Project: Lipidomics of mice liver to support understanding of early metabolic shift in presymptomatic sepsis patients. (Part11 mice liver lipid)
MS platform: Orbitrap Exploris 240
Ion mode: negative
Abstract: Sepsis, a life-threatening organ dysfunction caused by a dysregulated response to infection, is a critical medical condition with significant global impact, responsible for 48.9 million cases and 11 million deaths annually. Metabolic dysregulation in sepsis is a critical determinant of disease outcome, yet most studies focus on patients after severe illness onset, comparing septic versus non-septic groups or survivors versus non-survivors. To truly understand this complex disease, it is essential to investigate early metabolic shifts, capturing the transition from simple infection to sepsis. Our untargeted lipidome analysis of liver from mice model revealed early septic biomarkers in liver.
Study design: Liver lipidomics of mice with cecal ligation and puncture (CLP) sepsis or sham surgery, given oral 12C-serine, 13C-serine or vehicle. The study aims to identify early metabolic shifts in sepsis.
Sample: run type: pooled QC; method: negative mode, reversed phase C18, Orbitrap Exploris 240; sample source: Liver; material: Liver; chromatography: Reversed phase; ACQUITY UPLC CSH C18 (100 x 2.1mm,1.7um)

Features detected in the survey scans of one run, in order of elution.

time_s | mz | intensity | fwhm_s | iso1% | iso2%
369 | 978.131 | 1.2e6 | 8 | - | -
369 | 805.103 | 9.6e5 | 7 | 56 | -
369 | 931.132 | 9.0e5 | 7 | 92 | -
369 | 1015.166 | 5.8e5 | 8 | - | -
369 | 219.307 | 5.5e5 | 5 | - | -
369 | 288.936 | 5.3e5 | 10 | - | -
369 | 858.209 | 4.1e5 | 6 | - | -
369 | 960.071 | 1.4e6 | 10 | - | -
369 | 203.074 | 9.4e5 | 8 | - | -
369 | 745.503 | 8.6e5 | 6 | - | -
369 | 243.053 | 8.2e5 | 3 | - | -
369 | 911.194 | 7.0e5 | 7 | - | -
369 | 960.134 | 7.0e5 | 5 | 60 | 71
369 | 956.126 | 4.8e5 | 3 | - | -
369 | 948.116 | 4.7e5 | 11 | - | -
369 | 857.206 | 3.8e5 | 6 | - | -
369 | 219.557 | 3.7e5 | 4 | - | -
369 | 310.931 | 3.1e5 | 8 | - | -
370 | 998.161 | 9.9e5 | 11 | 98 | 64
370 | 219.807 | 4.4e5 | 3 | - | -
370 | 803.104 | 1.6e6 | 7 | - | -
370 | 804.106 | 1.3e6 | 6 | - | -
370 | 873.181 | 1.2e6 | 9 | - | -
370 | 1016.166 | 3.7e5 | 6 | - | -
370 | 994.048 | 3.0e5 | 7 | - | -
371 | 760.491 | 9.2e5 | 5 | 53 | -
372 | 440.888 | 4.7e5 | 9 | - | -
372 | 991.189 | 3.7e5 | 5 | 88 | -
372 | 865.163 | 3.4e5 | 11 | - | -
372 | 929.132 | 3.2e5 | 3 | - | -
374 | 981.078 | 2.5e5 | 3 | - | -
374 | 923.178 | 2.3e5 | 5 | - | -
374 | 970.098 | 7.4e5 | 14 | - | -
374 | 961.071 | 6.2e5 | 14 | - | -
375 | 769.148 | 3.7e5 | 5 | - | -
375 | 325.184 | 2.7e5 | 4 | - | -
376 | 808.036 | 1.5e6 | 9 | - | -
376 | 417.071 | 4.4e5 | 7 | - | -
376 | 751.161 | 3.1e5 | 5 | - | -
376 | 814.193 | 2.7e5 | 7 | - | -
376 | 570.846 | 2.7e5 | 5 | - | -
376 | 729.263 | 1.3e6 | 8 | - | -
376 | 1367.351 | 1.3e6 | 6 | 116 | -
376 | 755.175 | 1.2e6 | 9 | - | -
376 | 731.261 | 8.2e5 | 7 | - | -
376 | 850.121 | 4.8e5 | 8 | - | -
376 | 815.193 | 3.3e5 | 5 | - | -
377 | 742.154 | 4.8e5 | 9 | - | -
378 | 828.094 | 1.4e6 | 8 | 69 | -
378 | 821.064 | 1.2e6 | 9 | - | -
378 | 730.094 | 6.9e5 | 7 | - | -
378 | 771.146 | 1.1e6 | 7 | 56 | 65
378 | 956.516 | 1.1e6 | 9 | 51 | -
378 | 809.038 | 1.1e6 | 9 | - | -
378 | 730.264 | 9.2e5 | 5 | - | -
378 | 756.175 | 8.2e5 | 8 | 75 | -
378 | 849.120 | 7.7e5 | 7 | - | -
378 | 736.172 | 6.4e5 | 6 | - | -
378 | 750.165 | 6.3e5 | 8 | - | -
378 | 962.534 | 5.9e5 | 6 | - | -
378 | 773.068 | 5.7e5 | 5 | 63 | 79
378 | 851.119 | 4.3e5 | 7 | - | -
378 | 684.134 | 4.2e5 | 7 | - | -
378 | 813.192 | 3.5e5 | 8 | - | -
378 | 1092.491 | 3.0e5 | 7 | - | -
378 | 910.520 | 2.1e5 | 5 | - | -
379 | 871.532 | 9.5e5 | 5 | 40 | -
379 | 1024.505 | 6.0e5 | 8 | 52 | -
379 | 816.531 | 5.8e5 | 7 | 40 | 49
379 | 768.189 | 5.0e5 | 7 | - | -
379 | 813.034 | 4.3e5 | 8 | - | -
379 | 769.190 | 4.3e5 | 7 | - | -
379 | 878.521 | 3.6e5 | 7 | - | -
380 | 830.093 | 8.1e5 | 8 | 47 | -
380 | 804.102 | 7.6e5 | 6 | - | -
380 | 748.492 | 5.2e5 | 9 | - | -
380 | 655.068 | 4.2e5 | 6 | - | -
380 | 567.088 | 4.0e5 | 9 | - | -
380 | 822.062 | 8.4e5 | 9 | - | -
380 | 803.100 | 7.9e5 | 6 | - | -
380 | 953.051 | 6.0e5 | 9 | 83 | 50
380 | 812.544 | 5.7e5 | 7 | - | -
380 | 745.117 | 4.1e5 | 5 | - | -
380 | 786.508 | 3.8e5 | 7 | - | -
381 | 854.135 | 6.5e5 | 6 | - | -
381 | 952.052 | 6.0e5 | 9 | - | -
381 | 962.077 | 5.1e5 | 9 | 67 | 65
381 | 881.154 | 4.5e5 | 5 | - | -
381 | 956.149 | 2.3e5 | 5 | - | -
381 | 889.159 | 2.1e5 | 5 | - | -
382 | 853.134 | 6.5e5 | 10 | - | -
382 | 315.075 | 1.7e5 | 5 | - | -
382 | 1009.130 | 7.0e5 | 9 | 78 | 85
382 | 855.133 | 6.8e5 | 9 | 59 | -
382 | 1007.148 | 5.7e5 | 9 | 84 | -
382 | 877.128 | 5.4e5 | 7 | 76 | 73
382 | 931.144 | 5.4e5 | 7 | 80 | -
382 | 880.154 | 4.3e5 | 7 | - | -
382 | 968.172 | 3.5e5 | 9 | 88 | -
382 | 930.133 | 3.2e5 | 4 | - | -
382 | 894.205 | 2.1e5 | 9 | 63 | -
382 | 872.183 | 1.5e5 | 5 | - | -
383 | 256.955 | 8.7e5 | 9 | - | -
383 | 967.173 | 3.5e5 | 8 | - | -
383 | 1085.142 | 2.6e5 | 8 | - | -
383 | 998.160 | 2.0e5 | 5 | - | -
384 | 221.025 | 4.9e5 | 10 | - | -
384 | 1083.146 | 2.8e5 | 8 | - | -
384 | 219.845 | 2.6e5 | 7 | - | -
384 | 873.159 | 2.7e5 | 7 | - | -
384 | 780.479 | 2.2e5 | 5 | 49 | -
384 | 221.842 | 1.7e5 | 5 | - | -
385 | 210.950 | 9.0e5 | 9 | - | -
385 | 493.242 | 4.5e5 | 7 | 30 | -
385 | 346.018 | 2.0e5 | 7 | - | -
385 | 769.148 | 4.3e5 | 5 | 69 | -
385 | 341.049 | 3.6e5 | 7 | - | -
385 | 299.002 | 3.3e5 | 7 | - | -
385 | 1084.146 | 2.6e5 | 7 | - | -
386 | 288.936 | 3.0e5 | 7 | - | -
387 | 944.020 | 2.5e5 | 7 | - | -
387 | 874.160 | 2.1e5 | 8 | - | -
388 | 979.133 | 3.1e5 | 5 | 53 | -
388 | 813.194 | 3.2e5 | 2 | - | -
389 | 863.163 | 1.5e6 | 6 | 80 | 55
389 | 773.069 | 1.4e6 | 9 | - | -
389 | 775.066 | 1.2e6 | 9 | 60 | 26
389 | 850.122 | 8.6e5 | 9 | - | -
389 | 830.494 | 7.1e5 | 3 | - | -
389 | 325.184 | 4.4e5 | 6 | - | -
390 | 754.177 | 6.5e5 | 9 | - | -
390 | 781.069 | 6.1e5 | 7 | - | -
390 | 785.060 | 4.9e5 | 3 | - | -
391 | 831.093 | 1.5e6 | 5 | - | -
391 | 736.491 | 1.4e6 | 8 | 54 | -
391 | 772.146 | 1.2e6 | 7 | - | -
391 | 613.130 | 7.9e5 | 6 | - | -
391 | 742.155 | 6.8e5 | 7 | - | -
391 | 834.117 | 4.2e5 | 5 | - | -
391 | 201.071 | 1.0e6 | 7 | - | -
391 | 878.077 | 8.5e5 | 8 | - | -
391 | 766.095 | 7.5e5 | 6 | - | -
391 | 870.046 | 6.4e5 | 9 | - | -
391 | 819.142 | 5.2e5 | 6 | - | -
391 | 876.576 | 4.5e5 | 5 | - | -
391 | 821.137 | 4.5e5 | 6 | - | -
392 | 771.145 | 1.5e6 | 8 | - | -
392 | 773.143 | 1.4e6 | 8 | 42 | 29
392 | 740.547 | 1.1e6 | 6 | 55 | -
392 | 203.074 | 1.0e6 | 7 | - | -
392 | 568.088 | 8.7e5 | 6 | - | -
392 | 569.087 | 5.6e5 | 7 | - | -
392 | 843.150 | 5.0e5 | 9 | - | -
392 | 768.134 | 4.9e5 | 6 | - | -
392 | 782.067 | 4.3e5 | 7 | - | -
393 | 774.070 | 8.9e5 | 10 | - | -
393 | 725.144 | 8.3e5 | 8 | - | -
393 | 868.047 | 8.0e5 | 8 | - | -
393 | 227.493 | 5.9e5 | 8 | - | -
393 | 767.132 | 5.7e5 | 3 | - | -
393 | 440.889 | 4.8e5 | 10 | - | -
393 | 777.064 | 5.3e5 | 5 | - | -
393 | 842.146 | 5.0e5 | 7 | - | -
393 | 768.189 | 3.6e5 | 10 | - | -
394 | 750.165 | 7.8e5 | 9 | - | -
394 | 851.121 | 7.3e5 | 10 | - | -
394 | 684.143 | 5.8e5 | 3 | - | -
394 | 783.063 | 5.0e5 | 9 | - | -
394 | 719.118 | 2.5e5 | 3 | - | -
395 | 849.122 | 1.2e6 | 8 | - | -
396 | 788.546 | 8.2e5 | 8 | - | -
396 | 868.532 | 4.2e5 | 5 | - | -
396 | 930.502 | 3.5e5 | 4 | - | -
397 | 550.183 | 8.0e5 | 6 | - | -
397 | 242.944 | 6.1e5 | 21 | - | -
397 | 569.195 | 3.8e5 | 6 | - | -
397 | 571.192 | 3.1e5 | 5 | - | -
397 | 592.194 | 1.7e5 | 2 | - | -
398 | 547.322 | 1.4e6 | 6 | 40 | -
398 | 590.333 | 4.2e5 | 6 | - | -
398 | 288.936 | 3.7e5 | 6 | - | -
398 | 557.221 | 3.7e5 | 5 | - | -
398 | 600.225 | 2.9e5 | 5 | - | -
398 | 421.226 | 2.6e5 | 6 | - | -
399 | 869.183 | 2.8e5 | 9 | - | -
399 | 931.677 | 2.6e5 | 3 | 60 | -
399 | 248.960 | 2.5e5 | 5 | - | -
399 | 502.859 | 2.5e5 | 4 | - | -
399 | 887.672 | 2.4e5 | 5 | 61 | -
399 | 868.187 | 2.2e5 | 5 | - | -
399 | 545.347 | 1.9e5 | 5 | - | -
399 | 343.994 | 1.7e5 | 7 | - | -
399 | 372.901 | 3.2e5 | 7 | - | -
399 | 563.334 | 2.0e5 | 6 | - | -
399 | 867.187 | 1.9e5 | 11 | - | -
399 | 226.966 | 1.6e5 | 4 | - | -
400 | 556.218 | 8.6e5 | 6 | - | -
400 | 558.215 | 5.9e5 | 6 | - | -
400 | 1095.219 | 2.4e5 | 6 | - | -
400 | 953.122 | 4.0e5 | 12 | - | -
